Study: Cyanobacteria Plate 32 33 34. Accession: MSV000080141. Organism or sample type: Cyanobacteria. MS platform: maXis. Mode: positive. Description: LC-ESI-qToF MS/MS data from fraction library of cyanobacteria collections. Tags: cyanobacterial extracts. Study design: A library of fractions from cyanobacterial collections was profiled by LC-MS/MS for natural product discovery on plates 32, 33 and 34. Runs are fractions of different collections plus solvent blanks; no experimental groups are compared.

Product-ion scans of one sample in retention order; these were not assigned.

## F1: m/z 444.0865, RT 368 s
{"mz": [239.1309, 245.1488, 245.1946, 246.1535, 410.0991, 444.0866],
 "intensity": [7, 68, 6, 12, 5, 100]}

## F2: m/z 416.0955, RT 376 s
{"mz": [194.0360, 213.0802, 222.0700, 234.0369, 234.0700, 235.0394, 237.0397, 248.0454, 249.0536, 250.0583, 252.0624, 262.0625, 290.0958, 337.2353, 380.1181, 381.1225, 382.1152, 383.1198, 416.0945],
 "intensity": [4, 3, 2, 2, 3, 7, 2, 14, 7, 6, 2, 5, 2, 2, 55, 13, 27, 5, 100]}

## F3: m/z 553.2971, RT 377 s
{"mz": [172.0973, 242.2487, 243.2493, 553.2983],
 "intensity": [5, 100, 21, 76]}

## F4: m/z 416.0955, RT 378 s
{"mz": [194.0369, 235.0392, 248.0477, 249.0545, 250.0583, 262.0631, 380.1186, 381.1223, 382.1157, 383.1184, 416.0952],
 "intensity": [4, 7, 16, 9, 4, 5, 77, 14, 36, 8, 100]}

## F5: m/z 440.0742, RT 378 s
{"mz": [221.1904, 401.0847, 402.1002, 403.1028, 404.0965, 405.1044, 406.0869, 438.0761, 440.0731],
 "intensity": [8, 7, 38, 7, 23, 7, 7, 100, 95]}

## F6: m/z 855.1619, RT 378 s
{"mz": [402.0993, 403.1039, 404.0975, 405.0987, 438.0770, 439.0787, 440.0738, 441.0773, 442.0722],
 "intensity": [45, 9, 21, 5, 100, 18, 94, 20, 21]}

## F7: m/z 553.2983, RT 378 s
{"mz": [160.0750, 242.2468, 243.2500, 244.2552, 254.1067, 311.1501, 543.2131, 551.3442, 553.2986],
 "intensity": [2, 53, 17, 3, 2, 3, 4, 4, 100]}

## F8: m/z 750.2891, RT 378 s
{"mz": [247.1284, 333.2031, 334.2081, 337.1053, 338.1068, 402.0993, 403.1037, 404.0963, 438.0765, 439.0784, 440.0735, 441.0762, 442.0711, 443.0723],
 "intensity": [5, 66, 10, 21, 4, 51, 8, 20, 100, 19, 82, 12, 14, 4]}

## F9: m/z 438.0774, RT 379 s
{"mz": [153.1249, 221.1886, 335.1842, 359.2211, 400.0888, 401.0951, 402.0993, 403.1031, 404.0949, 405.0993, 421.3652, 438.0774],
 "intensity": [2, 6, 2, 3, 4, 2, 22, 5, 14, 4, 2, 100]}

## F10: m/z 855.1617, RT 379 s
{"mz": [402.1006, 403.1038, 404.0981, 405.0997, 438.0775, 439.0790, 440.0739, 441.0769, 442.0722],
 "intensity": [38, 8, 23, 6, 100, 23, 98, 24, 23]}

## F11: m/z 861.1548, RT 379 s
{"mz": [402.0994, 403.1035, 404.0969, 405.0984, 406.0955, 407.0998, 438.0765, 439.0845, 440.0744, 441.0759, 442.0706, 443.0741, 444.0729],
 "intensity": [20, 12, 43, 18, 12, 5, 30, 13, 100, 42, 88, 20, 20]}

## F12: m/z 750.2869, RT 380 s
{"mz": [333.2032, 334.2082, 337.1033, 338.1051, 402.1002, 403.1008, 404.0959, 438.0766, 439.0776, 440.0742, 441.0770, 442.0722],
 "intensity": [29, 5, 16, 5, 30, 11, 13, 100, 19, 58, 7, 5]}
